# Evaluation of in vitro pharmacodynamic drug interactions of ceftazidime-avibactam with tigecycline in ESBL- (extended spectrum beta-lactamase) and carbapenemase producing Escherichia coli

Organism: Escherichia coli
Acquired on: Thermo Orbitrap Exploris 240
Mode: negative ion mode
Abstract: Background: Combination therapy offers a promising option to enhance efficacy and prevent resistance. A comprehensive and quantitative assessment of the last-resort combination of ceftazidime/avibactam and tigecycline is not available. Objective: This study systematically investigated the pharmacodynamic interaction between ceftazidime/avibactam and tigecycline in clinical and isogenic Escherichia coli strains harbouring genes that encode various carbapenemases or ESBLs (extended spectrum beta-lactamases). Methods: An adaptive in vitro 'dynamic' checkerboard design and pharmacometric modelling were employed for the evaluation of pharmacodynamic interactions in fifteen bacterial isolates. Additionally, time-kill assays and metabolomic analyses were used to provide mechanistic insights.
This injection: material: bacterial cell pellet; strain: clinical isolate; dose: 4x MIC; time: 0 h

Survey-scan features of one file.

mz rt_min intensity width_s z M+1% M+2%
289.166 0.85 2.2e5 4 - - -
251.129 0.85 2.0e5 3 - - -
273.135 0.85 1.9e5 3 - - -
707.450 0.85 1.8e5 3 - - -
313.202 0.85 1.7e5 4 - - -
155.072 0.86 1.5e6 3 - - -
113.061 0.86 1.2e6 4 - - -
224.166 0.86 7.7e5 3 - - -
277.145 0.86 7.3e5 3 - - -
305.161 0.86 7.1e5 3 - - -
195.139 0.86 7.0e5 3 - - -
241.108 0.86 6.5e5 3 - - -
379.198 0.86 6.0e5 3 - - -
321.156 0.86 4.4e5 3 - - -
257.212 0.86 4.3e5 3 - - -
333.156 0.86 3.8e5 3 - - -
195.103 0.86 3.1e5 3 - - -
259.155 0.86 3.0e5 6 - - -
317.161 0.86 3.0e5 8 - - -
298.025 0.86 2.9e5 3 - - -
137.061 0.86 2.6e5 4 - - -
303.181 0.86 2.4e5 8 - - -
321.192 0.86 2.4e5 6 - - -
229.145 0.86 2.2e5 4 - - -
551.299 0.86 2.2e5 3 - - -
111.045 0.86 2.1e5 4 - - -
247.192 0.86 2.1e5 2 - - -
243.160 0.86 2.1e5 6 - - -
243.124 0.86 1.8e5 4 - - -
95.050 0.86 1.8e5 4 - - -
285.207 0.86 1.6e5 4 - - -
245.140 0.86 1.6e5 4 - - -
87.009 0.86 1.5e5 4 - - -
207.139 0.86 1.3e5 4 - - -
303.145 0.86 1.3e5 3 - - -
241.181 0.87 1.2e6 3 1 15 -
243.197 0.87 1.1e6 3 1 12 -
76.500 0.87 1.0e6 2 - - -
183.139 0.87 8.2e5 4 - - -
227.166 0.87 5.9e5 4 - - -
169.124 0.87 5.9e5 4 - - -
269.140 0.87 5.7e5 3 - - -
236.106 0.87 5.2e5 4 - - -
744.546 0.87 4.9e5 8 - - -
229.181 0.87 3.8e5 3 - - -
523.268 0.87 2.6e5 3 - - -
710.476 0.87 2.2e5 6 - - -
121.030 0.87 1.7e5 6 - - -
211.098 0.87 1.4e5 4 - - -
213.150 0.88 9.4e5 3 - - -
209.155 0.88 7.4e5 4 1 24 -
155.108 0.88 4.2e5 3 - - -
76.611 0.88 4.1e5 3 - - -
201.114 0.88 3.6e5 3 - - -
215.165 0.88 2.9e5 3 - - -
79.614 0.88 2.8e5 3 - - -
740.523 0.88 2.6e5 7 - - -
315.182 0.88 2.4e5 5 - - -
185.119 0.88 2.4e5 3 - - -
215.129 0.88 2.0e5 2 - - -
348.276 0.88 1.7e5 3 - - -
266.075 0.88 1.6e5 3 - - -
343.213 0.88 1.6e5 3 - - -
329.153 0.88 1.5e5 4 - - -
279.160 0.88 1.0e5 4 - - -
253.145 0.89 1.9e6 3 1 15 -
143.108 0.89 1.9e6 3 - - -
483.273 0.89 1.4e6 3 - - -
520.305 0.89 5.1e5 3 1 24 -
132.868 0.89 3.9e5 14 - - -
494.289 0.89 3.3e5 3 - - -
658.445 0.89 2.9e5 6 1 47 -
177.092 0.89 2.8e5 3 - - -
730.539 0.89 2.6e5 9 1 38 -
455.242 0.89 1.8e5 3 - - -
277.123 0.89 1.7e5 2 - - -
313.100 0.89 1.6e5 9 - - -
454.285 0.89 1.3e5 3 - - -
607.418 0.89 1.0e5 5 - - -
351.186 0.89 8.0e4 4 - - -
76.500 0.90 1.7e6 7 - - -
632.430 0.90 7.0e5 6 1 39 -
700.492 0.90 6.2e5 8 1 50 -
674.476 0.90 4.9e5 6 1 37 -
76.276 0.90 1.9e5 3 - - -
259.109 0.90 1.7e5 3 - - -
606.414 0.90 1.5e5 6 - - -
676.455 0.90 1.2e5 5 - - -
620.393 0.90 9.5e4 3 - - -
684.460 0.90 7.4e4 7 - - -
634.445 0.91 1.5e6 7 1 37 7
721.499 0.91 1.4e6 4 - - -
691.511 0.91 6.3e5 8 1 25 -
728.523 0.91 5.4e5 8 1 49 -
704.487 0.91 5.0e5 6 1 38 -
79.391 0.91 4.6e5 8 - - -
79.615 0.91 4.3e5 6 - - -
712.492 0.91 4.3e5 8 - - -
730.503 0.91 4.3e5 6 1 44 -
732.518 0.91 2.9e5 7 1 47 -
676.492 0.91 2.6e5 6 - - -
758.533 0.91 2.5e5 7 1 54 -
73.385 0.91 1.5e5 6 - - -
79.502 0.91 1.4e5 7 - - -
79.726 0.91 1.4e5 4 - - -
648.461 0.91 1.3e5 6 - - -
73.609 0.91 1.3e5 6 - - -
306.077 0.91 1.2e5 6 - - -
741.527 0.91 1.2e5 6 - - -
720.532 0.91 1.1e5 6 - - -
102.056 0.91 1.1e5 14 - - -
688.246 0.91 9.0e4 6 2 59 -
172.125 0.91 8.5e4 6 - - -
745.558 0.92 1.1e5 5 - - -
136.863 0.92 8.8e4 6 - - -
82.505 0.92 8.7e4 6 - - -
201.026 0.93 2.7e5 9 - - -
137.105 0.93 1.1e5 19 - - -
688.522 0.94 2.1e5 4 - - -
134.866 0.94 1.4e5 15 - - -
121.089 0.94 7.6e4 21 - - -
354.204 0.95 1.1e5 7 - - -
390.181 0.95 8.9e4 4 - - -
340.188 0.96 5.1e5 5 1 21 -
376.165 0.96 4.3e5 4 1 13 33
191.020 0.96 1.7e5 8 - - -
169.098 0.96 1.3e5 8 - - -
166.984 0.96 1.2e5 8 - - -
403.184 0.96 1.0e5 8 - - -
214.145 0.96 8.2e4 3 - - -
249.136 0.97 3.4e5 3 - - -
217.003 0.97 1.3e5 9 - - -
243.172 0.97 1.1e5 7 - - -
141.017 0.98 8.0e5 8 - - -
155.002 0.98 7.9e5 12 - - -
156.991 0.98 2.2e5 26 - - -
61.018 1.00 2.2e6 4 - - -
384.313 1.00 1.1e5 19 1 25 -
721.500 1.02 3.6e5 4 - - -
691.500 1.02 1.3e5 6 - - -
61.018 1.04 2.1e6 3 - - -
415.307 1.04 1.4e5 24 - - -
61.018 1.06 2.2e6 4 - - -
163.040 1.07 1.2e5 8 - - -
165.023 1.09 2.2e5 13 - - -
133.992 1.09 8.8e4 29 - - -
201.000 1.09 8.3e4 14 - - -
61.018 1.10 2.2e6 4 - - -
134.895 1.11 1.1e6 12 - - -
141.017 1.11 7.3e5 7 - - -
241.120 1.12 8.6e4 7 - - -
136.892 1.13 3.4e5 17 - - -
135.895 1.13 1.3e5 17 - - -
167.837 1.17 4.4e5 11 - - -
239.060 1.17 1.2e5 29 - - -
338.198 1.17 9.5e4 9 - - -
106.041 1.18 2.1e6 2 - - -
169.834 1.20 4.0e5 10 - - -
171.832 1.20 1.7e5 9 - - -
352.214 1.21 3.5e5 37 - - -
623.573 1.23 1.0e5 19 - - -
641.091 1.23 7.7e4 26 - - -
194.906 1.24 1.9e5 15 - - -
160.936 1.24 1.4e5 6 - - -
173.004 1.25 1.0e5 4 - - -
65.015 1.26 9.2e5 4 - - -
172.958 1.26 7.3e5 9 - - -
76.500 1.26 5.6e5 3 - - -
79.615 1.26 3.4e5 3 - - -
78.057 1.26 8.0e4 3 - - -
130.944 1.27 2.6e5 11 - - -
253.112 1.27 2.2e5 4 - - -
154.948 1.27 1.7e5 11 - - -
166.984 1.27 1.2e5 17 - - -
732.518 1.27 1.1e5 14 - - -
76.499 1.27 1.0e5 3 - - -
762.499 1.27 7.8e4 9 - - -
738.508 1.27 7.5e4 3 - - -
94.981 1.28 4.6e5 21 - - -
179.038 1.28 4.6e5 23 - - -
256.961 1.28 3.8e5 8 - - -
666.456 1.28 3.8e5 14 - - -
196.995 1.28 3.7e5 8 - - -
156.002 1.28 1.4e5 15 - - -
208.935 1.28 1.1e5 11 - - -
165.041 1.28 1.0e5 12 - - -
441.253 1.28 8.6e4 9 - - -
232.925 1.29 5.3e5 11 - - -
706.487 1.29 3.3e5 19 - - -
293.180 1.29 2.5e5 6 - - -
292.946 1.29 1.3e5 7 - - -
337.206 1.29 1.3e5 20 - - -
221.031 1.29 1.1e5 12 - - -
334.939 1.29 8.3e4 10 - - -
145.052 1.30 1.8e6 4 - - -
133.052 1.30 1.4e6 4 - - -
109.041 1.30 1.3e6 4 - - -
132.057 1.30 9.9e5 4 - - -
120.057 1.30 9.8e5 4 - - -
124.052 1.30 7.9e5 4 - - -
163.063 1.30 7.4e5 4 - - -
159.068 1.30 6.7e5 4 - - -
147.068 1.30 6.4e5 4 - - -
97.041 1.30 5.7e5 4 - - -
136.052 1.30 4.8e5 4 - - -
148.052 1.30 3.7e5 4 - - -
105.046 1.30 3.5e5 4 - - -
166.055 1.30 3.1e5 19 - - -
110.036 1.30 3.0e5 4 - - -
177.078 1.30 2.1e5 4 - - -
292.892 1.30 1.9e5 12 - - -
202.074 1.30 1.6e5 3 - - -
668.467 1.30 1.4e5 19 - - -
379.253 1.30 1.2e5 17 - - -
191.094 1.30 1.1e5 4 - - -
705.516 1.30 9.0e4 14 - - -
155.002 1.31 2.2e6 12 1 4 -
131.036 1.31 9.7e5 3 - - -
265.148 1.31 9.7e5 21 - - -
186.079 1.31 6.4e5 4 - - -
225.090 1.31 4.1e5 3 - - -
198.079 1.31 3.5e5 4 - - -
100.934 1.31 3.3e5 16 - - -
200.095 1.31 2.3e5 4 - - -
205.073 1.31 2.3e5 4 - - -
175.063 1.31 2.2e5 6 - - -
310.902 1.31 1.9e5 8 - - -
174.079 1.31 1.7e5 4 - - -
249.150 1.31 1.4e5 12 - - -
178.062 1.31 8.6e4 7 - - -
173.958 1.31 8.4e4 10 - - -
452.279 1.31 7.6e4 7 - - -
66.010 1.33 1.4e6 2 - - -
92.026 1.33 1.3e6 4 - - -
680.972 1.33 1.1e6 21 2 61 -
67.030 1.33 6.8e5 3 - - -
65.999 1.33 6.2e5 3 - - -
69.010 1.33 6.2e5 2 - - -
108.020 1.33 5.8e5 3 - - -
116.026 1.33 5.6e5 3 - - -
114.936 1.33 5.4e5 2 - - -
122.036 1.33 5.0e5 4 - - -
99.020 1.33 4.6e5 4 - - -
117.021 1.33 3.6e5 3 - - -
104.026 1.33 3.4e5 4 - - -
116.935 1.33 2.4e5 5 - - -
149.047 1.33 2.2e5 3 - - -
709.506 1.33 2.2e5 9 - - -
137.036 1.33 1.3e5 6 - - -
353.217 1.33 1.1e5 20 - - -
313.176 1.33 8.7e4 14 - - -
647.445 1.33 7.6e4 8 - - -
756.496 1.33 7.5e4 6 2 104 -
758.534 1.33 7.3e4 16 - - -
727.510 1.34 5.0e5 20 - - -
667.462 1.34 3.5e5 18 - - -
671.448 1.34 1.5e5 17 2 72 -
76.387 1.34 1.3e5 19 - - -
653.447 1.34 1.3e5 12 - - -
233.924 1.34 1.0e5 10 - - -
219.103 1.34 7.8e4 3 - - -
777.595 1.34 7.7e4 9 - - -
730.539 1.35 1.5e6 22 1 48 -
699.479 1.35 1.1e6 21 2 90 -
693.980 1.35 1.1e6 21 - - -
119.017 1.35 6.9e5 19 - - -
679.965 1.35 4.0e5 19 - - -
721.494 1.35 3.6e5 8 - - -
185.155 1.35 3.2e5 27 - - -
706.988 1.35 2.8e5 19 - - -
309.175 1.35 2.5e5 9 - - -
353.201 1.35 1.9e5 23 - - -
397.227 1.35 1.1e5 19 - - -
77.833 1.35 1.1e5 16 - - -
735.508 1.35 7.9e4 6 - - -
716.008 1.36 3.8e5 20 - - -
328.169 1.36 2.4e5 13 - - -
722.011 1.36 2.3e5 15 1 37 -
98.025 1.36 2.2e5 11 - - -
692.472 1.36 1.6e5 12 - - -
305.216 1.36 1.4e5 12 - - -
112.017 1.36 1.1e5 6 - - -
76.443 1.36 1.1e5 19 - - -
680.471 1.37 1.2e6 21 - - -
713.494 1.37 1.2e6 21 2 84 -
694.988 1.37 1.1e6 20 - - -
660.957 1.37 5.3e5 20 1 22 -
117.929 1.37 2.1e5 20 - - -
235.122 1.37 1.5e5 30 - - -
114.934 1.37 1.1e5 18 - - -
698.471 1.37 8.2e4 8 2 83 -
229.156 1.37 7.9e4 6 - - -
239.096 1.38 1.0e5 3 - - -
568.364 1.38 9.3e4 6 - - -
349.169 1.38 9.2e4 3 - - -
848.668 1.38 7.3e4 4 - - -
66.010 1.39 8.4e5 7 - - -
155.108 1.39 2.2e5 4 - - -
164.047 1.39 1.2e5 5 - - -
645.933 1.39 9.4e4 8 - - -
90.010 1.40 7.1e5 4 - - -
695.491 1.40 6.2e5 20 - - -
76.500 1.40 3.9e5 6 - - -
266.151 1.40 1.6e5 19 - - -
87.009 1.40 1.4e5 21 - - -
315.254 1.40 1.2e5 5 - - -
172.143 1.40 1.1e5 7 - - -
111.017 1.40 1.1e5 10 - - -
284.969 1.40 1.0e5 7 - - -
115.040 1.40 9.8e4 19 - - -
91.030 1.41 1.4e6 2 - - -
92.026 1.41 1.3e6 4 - - -
131.036 1.41 1.1e6 2 - - -
118.041 1.41 8.8e5 2 - - -
68.014 1.41 7.3e5 4 - - -
688.984 1.41 6.9e5 21 - - -
116.026 1.41 6.7e5 2 - - -
708.500 1.41 6.7e5 20 2 64 -
147.068 1.41 6.6e5 4 - - -
65.999 1.41 6.5e5 2 - - -
69.010 1.41 5.2e5 6 - - -
104.026 1.41 4.7e5 2 - - -
122.036 1.41 4.5e5 4 - - -
79.030 1.41 3.0e5 6 - - -
351.221 1.41 2.1e5 17 - - -
89.015 1.41 2.1e5 6 - - -
117.021 1.41 2.0e5 7 - - -
93.010 1.41 2.0e5 5 - - -
134.073 1.41 1.9e5 12 - - -
263.129 1.41 1.6e5 5 - - -
147.031 1.41 1.5e5 7 - - -
227.166 1.41 1.3e5 4 - - -
63.993 1.41 9.8e4 19 - - -
653.950 1.41 9.5e4 9 - - -
337.185 1.41 8.5e4 11 - - -
321.211 1.41 7.5e4 12 - - -
297.153 1.42 1.9e6 11 1 17 -
679.463 1.42 4.8e5 17 - - -
205.160 1.42 2.2e5 24 - - -
108.057 1.42 1.7e5 9 - - -
169.124 1.42 1.7e5 5 - - -
299.259 1.42 1.6e5 12 - - -
136.991 1.42 1.5e5 19 - - -
682.481 1.42 1.2e5 20 - - -
150.031 1.42 1.0e5 9 - - -
135.020 1.42 9.8e4 7 - - -
297.244 1.43 4.3e5 6 - - -
156.999 1.43 1.1e5 19 - - -
694.487 1.44 1.4e6 19 - - -
707.494 1.44 9.3e5 21 2 97 -
201.113 1.44 5.5e5 3 - - -
745.559 1.44 2.8e5 21 - - -
252.100 1.44 2.6e5 6 - - -
291.200 1.44 2.1e5 11 - - -
146.073 1.44 1.7e5 11 - - -
162.983 1.44 1.2e5 11 - - -
133.992 1.44 9.4e4 9 - - -
145.052 1.45 2.2e6 2 - - -
133.052 1.45 1.6e6 2 - - -
130.041 1.45 1.0e6 2 - - -
124.052 1.45 9.2e5 2 - - -
120.057 1.45 8.8e5 2 - - -
132.057 1.45 8.6e5 2 - - -
674.971 1.45 8.1e5 21 1 15 -
82.041 1.45 5.8e5 2 - - -
67.030 1.45 5.4e5 2 - - -
134.036 1.45 4.7e5 2 - - -
82.030 1.45 4.3e5 14 - - -
108.020 1.45 3.9e5 7 - - -
161.083 1.45 3.1e5 6 - - -
681.979 1.45 2.9e5 19 - - -
150.067 1.45 2.8e5 8 - - -
84.029 1.45 2.8e5 7 - - -
721.004 1.45 2.2e5 17 - - -
134.060 1.45 2.2e5 5 - - -
142.041 1.45 1.6e5 13 - - -
405.204 1.45 1.2e5 6 - - -
299.149 1.45 1.1e5 9 - - -
387.276 1.45 1.1e5 8 - - -
741.526 1.45 8.5e4 4 - - -
282.099 1.45 8.2e4 5 - - -
239.068 1.45 7.5e4 17 - - -
587.359 1.46 7.6e5 4 1 33 -
99.020 1.46 6.9e5 5 - - -
220.147 1.46 5.7e5 5 1 12 -
271.228 1.46 5.6e5 6 1 16 -
467.141 1.46 1.8e5 4 - - -
499.238 1.46 1.6e5 6 - - -
233.155 1.46 1.5e5 7 - - -
431.211 1.46 1.2e5 9 - - -
295.228 1.46 1.1e5 11 - - -
384.313 1.46 1.1e5 4 - - -
73.295 1.46 1.1e5 6 - - -
327.254 1.46 1.0e5 5 - - -
307.159 1.46 9.1e4 13 - - -
647.444 1.46 8.5e4 4 - - -
715.004 1.47 1.7e6 20 - - -
129.092 1.47 1.3e6 4 1 16 -
269.212 1.47 9.7e5 6 1 18 -
329.153 1.47 6.3e5 5 1 21 27
